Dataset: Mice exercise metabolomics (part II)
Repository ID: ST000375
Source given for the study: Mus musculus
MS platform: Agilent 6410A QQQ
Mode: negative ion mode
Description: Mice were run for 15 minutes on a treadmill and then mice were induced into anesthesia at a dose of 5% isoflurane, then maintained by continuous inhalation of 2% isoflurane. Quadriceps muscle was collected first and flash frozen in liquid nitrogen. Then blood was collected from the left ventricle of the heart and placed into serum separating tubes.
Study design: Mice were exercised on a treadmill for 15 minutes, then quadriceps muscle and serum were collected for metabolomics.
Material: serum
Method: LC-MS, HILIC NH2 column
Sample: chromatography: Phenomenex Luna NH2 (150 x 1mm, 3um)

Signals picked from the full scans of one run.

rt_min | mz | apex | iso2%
5.55 | 594.965 | 8.2e2 | -
5.57 | 197.808 | 2.1e3 | -
5.57 | 312.908 | 1.8e3 | -
5.57 | 209.937 | 1.7e3 | -
5.58 | 177.042 | 1.2e3 | -
5.58 | 444.976 | 8.5e2 | -
5.58 | 394.977 | 8.4e2 | -
5.60 | 162.840 | 9.4e2 | -
5.62 | 209.071 | 1.2e3 | -
5.62 | 326.029 | 1.1e3 | -
5.62 | 235.185 | 9.5e2 | -
5.62 | 275.109 | 7.7e2 | -
5.63 | 280.986 | 1.1e3 | -
5.63 | 261.138 | 8.4e2 | -
5.63 | 744.953 | 8.3e2 | -
5.63 | 388.136 | 8.2e2 | -
5.65 | 288.070 | 1.1e3 | -
5.65 | 262.066 | 1.0e3 | -
5.65 | 330.977 | 1.0e3 | -
5.65 | 271.162 | 7.8e2 | -
5.67 | 250.042 | 1.2e3 | -
5.67 | 332.917 | 9.8e2 | -
5.68 | 316.065 | 1.3e3 | -
5.71 | 331.105 | 1.0e3 | -
5.71 | 233.925 | 9.8e2 | -
5.73 | 225.082 | 9.4e2 | -
5.75 | 199.806 | 1.3e3 | -
5.75 | 326.034 | 1.1e3 | -
5.75 | 211.066 | 1.0e3 | -
5.76 | 288.912 | 1.5e3 | -
5.76 | 141.019 | 1.3e3 | -
5.76 | 251.038 | 7.5e2 | -
5.78 | 225.079 | 9.2e2 | -
5.78 | 336.902 | 9.1e2 | -
5.78 | 365.031 | 9.0e2 | -
5.80 | 330.082 | 1.2e3 | -
5.80 | 336.900 | 1.2e3 | -
5.80 | 257.926 | 8.7e2 | -
5.81 | 234.924 | 9.6e2 | -
5.81 | 967.996 | 7.7e2 | -
5.81 | 544.960 | 7.5e2 | -
5.83 | 487.299 | 1.1e3 | -
5.85 | 271.090 | 1.4e3 | -
5.85 | 194.988 | 8.8e2 | -
5.85 | 291.101 | 7.5e2 | -
5.86 | 356.995 | 8.7e2 | -
5.86 | 265.151 | 8.0e2 | -
5.88 | 958.974 | 1.8e3 | -
5.88 | 250.047 | 1.1e3 | -
5.88 | 494.971 | 8.8e2 | -
5.90 | 136.893 | 1.1e3 | -
5.90 | 173.960 | 7.6e2 | -
5.91 | 174.956 | 1.0e3 | -
5.93 | 227.205 | 1.3e3 | -
5.93 | 330.085 | 9.8e2 | -
5.93 | 250.985 | 9.2e2 | -
5.93 | 314.911 | 8.9e2 | -
5.95 | 262.066 | 1.1e3 | -
5.95 | 365.034 | 8.7e2 | -
5.96 | 325.023 | 1.9e3 | -
5.96 | 195.813 | 1.9e3 | -
5.96 | 314.908 | 1.0e3 | -
5.96 | 162.843 | 9.1e2 | -
5.96 | 649.076 | 7.5e2 | -
5.98 | 312.910 | 2.1e3 | -
6.00 | 341.033 | 8.8e2 | -
6.00 | 444.976 | 8.4e2 | -
6.01 | 276.053 | 9.9e2 | -
6.03 | 235.182 | 1.1e3 | -
6.05 | 284.270 | 9.7e2 | -
6.06 | 326.031 | 1.3e3 | -
6.06 | 233.928 | 9.7e2 | -
6.06 | 162.840 | 9.5e2 | -
6.08 | 195.811 | 1.8e3 | -
6.08 | 141.021 | 1.0e3 | -
6.08 | 158.130 | 9.8e2 | -
6.10 | 195.035 | 1.1e3 | -
6.10 | 327.023 | 1.0e3 | -
6.13 | 271.157 | 8.2e2 | -
6.15 | 339.037 | 1.8e3 | -
6.15 | 271.090 | 1.2e3 | -
6.16 | 284.268 | 1.1e3 | -
6.16 | 265.147 | 7.8e2 | -
6.16 | 418.074 | 7.6e2 | -
6.20 | 233.926 | 1.0e3 | -
6.20 | 275.107 | 7.9e2 | -
6.23 | 365.031 | 1.1e3 | -
6.25 | 880.023 | 9.0e2 | -
6.26 | 331.099 | 1.1e3 | -
6.26 | 225.084 | 8.9e2 | -
6.28 | 173.958 | 7.7e2 | -
6.30 | 177.044 | 1.2e3 | -
6.31 | 594.960 | 7.9e2 | -
6.33 | 271.087 | 1.5e3 | -
6.33 | 250.045 | 1.2e3 | -
6.33 | 327.025 | 1.0e3 | -
6.33 | 334.148 | 7.9e2 | -
6.35 | 250.983 | 1.0e3 | -
6.35 | 329.922 | 7.5e2 | -
6.36 | 332.919 | 1.3e3 | -
6.36 | 330.081 | 1.2e3 | -
6.36 | 174.957 | 7.7e2 | -
6.38 | 372.135 | 7.7e2 | -
6.40 | 129.093 | 1.0e3 | -
6.40 | 262.065 | 9.9e2 | -
6.40 | 487.300 | 9.6e2 | -
6.43 | 241.219 | 1.0e3 | -
6.46 | 235.185 | 1.2e3 | -
6.46 | 344.985 | 9.2e2 | -
6.48 | 185.157 | 8.1e2 | -
6.50 | 130.994 | 1.8e3 | -
6.51 | 253.016 | 7.8e2 | -
6.53 | 126.906 | 1.3e3 | -
6.53 | 195.037 | 8.8e2 | -
6.55 | 388.136 | 7.6e2 | -
6.56 | 227.203 | 1.4e3 | -
6.56 | 211.069 | 1.1e3 | -
6.56 | 544.969 | 8.8e2 | -
6.58 | 211.065 | 1.1e3 | -
6.58 | 276.057 | 1.0e3 | -
6.60 | 744.954 | 9.5e2 | -
6.61 | 325.020 | 1.6e3 | -
6.61 | 330.083 | 1.2e3 | -
6.61 | 331.103 | 1.1e3 | -
6.61 | 271.160 | 7.4e2 | -
6.63 | 180.992 | 1.4e3 | -
6.63 | 251.039 | 8.5e2 | -
6.63 | 388.130 | 8.5e2 | -
6.63 | 347.086 | 8.1e2 | -
6.65 | 330.976 | 1.2e3 | -
6.66 | 380.977 | 8.6e2 | -
6.68 | 286.105 | 1.3e3 | -
6.68 | 280.985 | 1.2e3 | -
6.68 | 136.937 | 1.1e3 | -
6.68 | 262.065 | 1.1e3 | -
6.70 | 134.898 | 2.0e3 | -
6.71 | 287.103 | 7.9e2 | -
6.73 | 694.957 | 1.1e3 | -
6.73 | 259.921 | 7.7e2 | -
6.76 | 234.006 | 7.7e2 | -
6.78 | 230.989 | 1.4e3 | -
6.78 | 271.089 | 1.4e3 | -
6.78 | 487.293 | 7.8e2 | -
6.80 | 329.093 | 1.1e3 | -
6.80 | 225.082 | 1.1e3 | -
6.81 | 276.051 | 1.1e3 | -
6.83 | 330.921 | 2.0e3 | -
6.83 | 286.102 | 1.0e3 | -
6.85 | 330.975 | 1.0e3 | -
6.85 | 727.995 | 9.4e2 | -
6.85 | 649.075 | 8.0e2 | -
6.86 | 173.959 | 8.8e2 | -
6.86 | 271.157 | 7.9e2 | -
6.88 | 855.978 | 7.7e2 | -
6.90 | 265.150 | 9.7e2 | -
6.90 | 347.091 | 9.5e2 | -
6.91 | 199.808 | 9.6e2 | -
6.93 | 256.238 | 1.8e3 | -
6.93 | 276.055 | 8.5e2 | -
6.93 | 174.957 | 8.3e2 | -
6.95 | 331.109 | 9.9e2 | -
6.95 | 173.961 | 8.4e2 | -
6.95 | 341.040 | 8.4e2 | -
6.96 | 444.977 | 8.4e2 | -
6.96 | 487.304 | 8.0e2 | -
7.00 | 61.990 | 9.0e2 | -
7.00 | 444.982 | 8.0e2 | -
7.01 | 230.987 | 1.5e3 | -
7.01 | 388.133 | 9.2e2 | -
7.03 | 417.075 | 2.2e3 | -
7.03 | 185.157 | 8.7e2 | -
7.03 | 327.021 | 7.7e2 | -
7.06 | 544.968 | 7.4e2 | -
7.08 | 227.203 | 1.5e3 | -
7.08 | 209.069 | 1.5e3 | -
7.08 | 194.988 | 8.1e2 | -
7.08 | 257.926 | 7.9e2 | -
7.08 | 394.976 | 7.9e2 | -
7.13 | 233.000 | 9.3e2 | -
7.13 | 341.035 | 9.1e2 | -
7.15 | 280.987 | 1.0e3 | -
7.15 | 276.054 | 9.8e2 | -
7.16 | 177.044 | 1.5e3 | -
7.16 | 329.095 | 1.3e3 | -
7.16 | 173.958 | 9.2e2 | -
7.18 | 331.104 | 1.1e3 | -
7.18 | 261.130 | 1.0e3 | -
7.20 | 235.183 | 1.2e3 | -
7.20 | 487.299 | 8.9e2 | -
7.23 | 314.907 | 1.0e3 | -
7.25 | 326.030 | 1.4e3 | -
7.26 | 286.105 | 1.1e3 | -
7.26 | 334.149 | 7.8e2 | -
7.28 | 744.951 | 9.1e2 | -
7.28 | 288.069 | 8.7e2 | -
7.30 | 250.982 | 9.5e2 | -
7.31 | 271.157 | 8.0e2 | -
7.33 | 199.172 | 1.4e3 | -
7.33 | 430.977 | 8.2e2 | -
7.33 | 744.958 | 7.8e2 | -
7.35 | 253.021 | 8.6e2 | -
7.36 | 284.271 | 8.1e2 | -
7.38 | 330.975 | 1.1e3 | -
7.38 | 234.925 | 8.4e2 | -
7.38 | 225.084 | 8.3e2 | -
7.40 | 365.033 | 1.1e3 | -
7.41 | 227.205 | 1.4e3 | -
7.41 | 444.979 | 8.7e2 | -
7.43 | 211.067 | 1.0e3 | -
7.45 | 394.976 | 7.9e2 | -
7.46 | 141.019 | 1.4e3 | -
7.46 | 250.984 | 8.7e2 | -
7.48 | 278.155 | 2.0e3 | 38
7.51 | 544.967 | 9.4e2 | -
7.51 | 225.080 | 9.2e2 | -
7.51 | 494.972 | 7.9e2 | -
7.53 | 744.959 | 9.6e2 | -
7.53 | 372.139 | 7.8e2 | -
7.53 | 341.035 | 7.8e2 | -
7.53 | 388.137 | 7.6e2 | -
7.56 | 329.098 | 1.2e3 | -
7.56 | 327.025 | 9.0e2 | -
7.56 | 194.988 | 8.1e2 | -
7.58 | 197.809 | 2.0e3 | -
7.58 | 325.023 | 1.9e3 | -
7.58 | 297.028 | 8.5e2 | -
7.58 | 1031.985 | 8.3e2 | -
7.60 | 276.052 | 1.3e3 | -
7.60 | 487.291 | 9.7e2 | -
7.61 | 391.287 | 2.0e3 | -
7.61 | 194.908 | 1.5e3 | -
7.61 | 261.133 | 1.0e3 | -
7.61 | 392.290 | 8.7e2 | -
7.61 | 794.952 | 8.5e2 | -
7.63 | 427.262 | 1.2e3 | 39
7.63 | 330.977 | 1.1e3 | -
7.63 | 250.980 | 8.7e2 | -
7.65 | 958.972 | 1.9e3 | -
7.65 | 271.087 | 1.7e3 | -
7.65 | 177.043 | 1.4e3 | -
7.65 | 262.063 | 1.1e3 | -
7.66 | 314.906 | 1.0e3 | -
7.66 | 192.071 | 7.5e2 | -
7.70 | 594.959 | 7.8e2 | -
7.71 | 487.296 | 9.6e2 | -
7.71 | 257.926 | 8.4e2 | -
7.73 | 171.138 | 2.1e3 | -
7.73 | 162.841 | 1.1e3 | -
7.73 | 705.993 | 9.5e2 | -
7.73 | 173.959 | 8.8e2 | -
7.75 | 284.267 | 8.0e2 | -
7.76 | 326.035 | 9.1e2 | -
7.78 | 330.083 | 1.1e3 | -
7.78 | 233.926 | 1.0e3 | -
7.78 | 170.834 | 9.1e2 | -
7.80 | 394.976 | 7.9e2 | -
7.81 | 284.271 | 9.2e2 | -
7.81 | 286.107 | 7.8e2 | -
7.83 | 230.989 | 1.7e3 | -
7.83 | 331.104 | 1.0e3 | -
7.83 | 253.017 | 7.8e2 | -
7.85 | 280.985 | 1.4e3 | -
7.85 | 347.094 | 7.5e2 | -
7.86 | 225.080 | 9.5e2 | -
7.88 | 332.918 | 1.2e3 | -
7.88 | 261.132 | 1.1e3 | -
7.88 | 649.076 | 8.0e2 | -
7.88 | 341.036 | 7.7e2 | -
7.90 | 195.036 | 8.6e2 | -
7.91 | 211.064 | 1.1e3 | -
7.91 | 880.022 | 1.1e3 | -
7.91 | 241.218 | 1.1e3 | -
7.91 | 228.163 | 8.2e2 | -
7.91 | 234.922 | 7.9e2 | -
7.91 | 277.055 | 7.5e2 | -
7.95 | 327.023 | 9.5e2 | -
7.95 | 172.833 | 9.1e2 | -
7.95 | 275.108 | 8.4e2 | -
7.95 | 286.103 | 7.5e2 | -
7.96 | 265.151 | 9.7e2 | -
7.96 | 271.157 | 7.7e2 | -
7.98 | 329.094 | 9.8e2 | -
7.98 | 234.004 | 8.5e2 | -
8.00 | 331.107 | 1.2e3 | -
8.00 | 251.038 | 8.5e2 | -
8.00 | 341.032 | 7.9e2 | -
8.01 | 330.974 | 1.1e3 | -
8.03 | 329.098 | 1.1e3 | -
8.03 | 388.136 | 9.2e2 | -
8.05 | 171.143 | 1.7e3 | -
8.05 | 330.083 | 1.3e3 | -
8.05 | 250.040 | 1.1e3 | -
8.06 | 194.911 | 1.2e3 | -
8.06 | 389.027 | 7.8e2 | -
8.08 | 211.069 | 9.6e2 | -
8.08 | 262.069 | 9.3e2 | -
8.10 | 195.815 | 1.7e3 | -
8.10 | 256.241 | 1.6e3 | -
8.10 | 235.183 | 1.1e3 | -
8.10 | 744.954 | 8.2e2 | -
8.13 | 195.037 | 9.8e2 | -
8.15 | 325.023 | 2.0e3 | -
8.15 | 225.083 | 1.1e3 | -
8.15 | 347.095 | 9.3e2 | -
8.15 | 194.990 | 7.8e2 | -
8.16 | 330.979 | 1.0e3 | -
8.16 | 269.248 | 8.5e2 | -
8.18 | 180.992 | 1.6e3 | -
8.18 | 230.990 | 1.6e3 | -
8.18 | 250.984 | 9.3e2 | -
8.18 | 257.926 | 8.5e2 | -
8.18 | 313.910 | 8.0e2 | -
8.20 | 130.994 | 1.6e3 | -
8.23 | 141.019 | 1.6e3 | -
8.23 | 253.017 | 9.2e2 | -
8.23 | 347.092 | 8.9e2 | -
8.23 | 727.996 | 8.0e2 | -
8.25 | 227.203 | 1.7e3 | -
8.25 | 316.065 | 1.2e3 | -
8.26 | 284.269 | 1.0e3 | -
8.26 | 261.136 | 9.5e2 | -
8.26 | 174.956 | 9.1e2 | -
8.28 | 968.002 | 8.5e2 | -
8.30 | 594.964 | 1.0e3 | -
8.30 | 487.293 | 7.6e2 | -
8.31 | 195.813 | 2.0e3 | -
8.31 | 326.031 | 1.1e3 | -
8.35 | 271.087 | 1.3e3 | -
8.35 | 494.969 | 8.7e2 | -
8.36 | 327.020 | 9.9e2 | -
8.36 | 214.916 | 7.6e2 | -
8.38 | 325.022 | 2.2e3 | -
8.40 | 276.053 | 1.1e3 | -
8.40 | 388.132 | 1.1e3 | -
8.40 | 250.985 | 9.1e2 | -
8.45 | 331.104 | 1.2e3 | -
8.45 | 327.026 | 9.4e2 | -
8.45 | 173.959 | 9.3e2 | -
8.45 | 192.073 | 8.0e2 | -
8.48 | 250.981 | 9.4e2 | -
8.51 | 276.052 | 9.6e2 | -
8.51 | 257.929 | 8.2e2 | -
8.53 | 326.031 | 1.2e3 | -
8.53 | 271.158 | 9.1e2 | -
8.55 | 136.894 | 1.0e3 | -
8.55 | 211.933 | 7.7e2 | -
8.56 | 347.094 | 1.1e3 | -
8.58 | 288.069 | 1.2e3 | -
8.58 | 334.150 | 7.9e2 | -
8.60 | 172.835 | 8.2e2 | -
8.60 | 649.074 | 7.4e2 | -
8.61 | 233.925 | 1.0e3 | -
8.61 | 259.924 | 7.7e2 | -
8.63 | 271.088 | 1.4e3 | -
8.65 | 365.035 | 7.6e2 | -
8.66 | 234.005 | 7.7e2 | -
8.68 | 286.106 | 9.1e2 | -
8.70 | 192.070 | 9.0e2 | -
8.71 | 130.994 | 1.5e3 | -
8.73 | 444.976 | 9.4e2 | -
8.73 | 271.159 | 8.3e2 | -
8.73 | 418.081 | 7.7e2 | -
8.75 | 806.989 | 1.1e3 | -
8.75 | 544.967 | 8.2e2 | -
8.76 | 275.057 | 8.9e2 | -
8.76 | 380.976 | 7.6e2 | -
8.80 | 276.052 | 1.3e3 | -
8.81 | 276.056 | 1.2e3 | -
8.81 | 195.036 | 9.7e2 | -
8.81 | 277.051 | 7.4e2 | -
8.83 | 262.062 | 8.7e2 | -
8.85 | 209.070 | 1.3e3 | -
8.86 | 230.988 | 1.5e3 | -
8.88 | 172.831 | 8.7e2 | -
8.88 | 251.040 | 8.4e2 | -
8.88 | 341.033 | 8.4e2 | -
8.90 | 235.185 | 9.5e2 | -
8.90 | 253.008 | 8.0e2 | -
8.91 | 705.992 | 1.0e3 | -
8.91 | 304.062 | 8.7e2 | -
8.93 | 256.238 | 1.7e3 | -
8.93 | 341.039 | 9.3e2 | -
8.96 | 241.218 | 1.1e3 | -
8.96 | 1031.979 | 8.4e2 | -
8.96 | 262.065 | 8.2e2 | -
8.98 | 160.844 | 1.3e3 | -
9.00 | 199.172 | 1.1e3 | -
9.00 | 347.091 | 1.0e3 | -
9.00 | 225.081 | 8.7e2 | -
9.01 | 326.035 | 8.1e2 | -
9.03 | 316.069 | 1.2e3 | -
9.03 | 389.120 | 8.0e2 | -
9.05 | 280.987 | 9.1e2 | -
9.06 | 331.108 | 1.4e3 | -
9.06 | 280.983 | 9.4e2 | -
9.08 | 159.847 | 7.5e2 | -
9.10 | 284.265 | 9.2e2 | -
9.11 | 230.986 | 1.3e3 | -
9.11 | 326.029 | 1.3e3 | -
9.11 | 327.019 | 1.2e3 | -
